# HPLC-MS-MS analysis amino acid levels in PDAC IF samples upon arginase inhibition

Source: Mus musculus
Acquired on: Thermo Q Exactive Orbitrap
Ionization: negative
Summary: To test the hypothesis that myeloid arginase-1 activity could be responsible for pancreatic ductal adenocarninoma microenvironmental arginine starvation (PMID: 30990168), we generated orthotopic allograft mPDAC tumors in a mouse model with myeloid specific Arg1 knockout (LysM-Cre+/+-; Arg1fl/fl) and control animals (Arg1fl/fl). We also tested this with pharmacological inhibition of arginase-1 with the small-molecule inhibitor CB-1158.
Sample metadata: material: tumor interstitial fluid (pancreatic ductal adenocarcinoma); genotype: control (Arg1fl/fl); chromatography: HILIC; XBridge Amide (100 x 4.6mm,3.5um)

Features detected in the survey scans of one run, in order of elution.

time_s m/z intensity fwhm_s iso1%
623 137.0280 5.9e4 9 -
623 319.9923 5.4e4 29 -
623 301.0517 4.3e4 10 -
623 197.0931 3.9e4 7 -
623 259.9705 1.9e4 27 -
624 143.9914 4.3e5 9 -
624 196.9942 2.9e5 12 -
624 89.0219 2.0e5 13 -
624 180.0378 1.4e5 10 -
624 222.0295 1.1e5 6 -
624 281.0519 8.1e4 7 -
624 181.0717 7.7e4 16 -
624 165.0224 6.8e4 7 -
624 89.0340 5.1e4 13 -
624 227.0593 5.0e4 10 -
624 76.9702 3.9e4 9 -
624 380.9352 3.6e4 16 -
624 282.2518 3.4e4 41 -
624 267.0905 3.4e4 10 -
624 217.0114 3.1e4 13 -
624 254.9604 2.6e4 40 -
626 163.0735 1.9e5 14 -
626 233.0303 6.3e4 10 -
626 190.0356 5.1e4 10 -
626 156.9841 4.9e4 36 -
626 113.0551 3.5e4 168 -
627 154.0623 1.8e5 13 -
627 174.0020 1.7e5 7 -
627 141.0637 1.4e5 24 -
627 324.0832 1.3e5 35 -
627 237.9887 7.7e4 56 -
627 121.9440 7.3e4 7 -
627 146.9832 6.3e4 12 -
627 124.0075 3.9e4 9 -
627 197.9704 3.2e4 42 -
627 257.0155 2.5e4 63 -
627 136.0998 2.3e4 28 -
627 362.0390 1.8e4 53 -
627 376.9638 1.8e4 15 -
627 344.9586 1.6e4 19 -
629 146.9658 3.7e5 9 -
629 78.9592 3.0e5 6 -
629 119.9469 1.8e5 16 -
629 215.0328 5.7e4 12 -
629 146.9826 5.0e4 13 -
629 393.2782 3.9e4 6 -
629 159.9924 2.7e4 82 -
629 155.0463 2.4e4 13 -
629 96.0091 2.0e4 10 -
629 80.9171 1.5e4 24 -
630 195.0510 6.1e5 44 6
630 83.0254 4.6e5 13 -
630 173.0043 2.3e5 12 -
630 135.0298 8.1e4 33 -
630 293.0284 6.5e4 9 -
630 89.1127 6.1e4 7 -
630 226.0123 5.4e4 9 -
630 295.0256 3.1e4 9 -
630 108.0424 3.0e4 42 -
630 101.9807 2.7e4 16 -
630 141.0474 2.5e4 10 -
630 419.3283 2.0e4 15 -
630 90.0307 2.0e4 9 -
632 208.9858 2.7e5 65 -
632 160.9114 2.0e5 187 -
632 142.9986 1.9e5 31 -
632 173.0092 1.6e5 65 -
632 210.9829 9.0e4 65 -
632 175.0012 8.8e4 12 -
632 114.9363 7.7e4 88 -
632 140.8428 6.3e4 9 -
632 167.8776 5.9e4 62 -
632 169.8776 5.1e4 60 -
632 198.9902 4.6e4 7 -
632 137.0244 4.0e4 18 -
632 145.0616 3.6e4 50 -
632 158.9392 3.1e4 10 -
632 74.9621 1.9e4 28 -
632 156.9376 1.8e4 27 -
632 171.8744 1.8e4 45 -
632 228.0094 1.7e4 13 -
632 151.0263 1.7e4 51 -
633 132.9529 1.1e5 6 -
633 212.9266 4.5e4 7 -
633 124.9993 3.6e4 25 -
633 422.0604 2.1e4 49 -
635 103.0400 5.5e5 55 -
635 125.8998 4.5e4 12 -
635 116.9345 3.5e4 77 -
635 127.9987 2.1e4 42 -
635 110.0723 1.9e4 16 -
635 285.2707 1.6e4 31 -
636 78.9593 2.9e5 13 -
636 141.3685 3.5e4 9 -
636 140.9614 2.1e4 7 -
636 219.0072 1.7e4 30 -
637 133.0088 2.9e4 8 -
637 83.0142 1.5e4 66 -
639 96.9220 1.5e4 9 -
641 89.1129 8.5e4 10 -
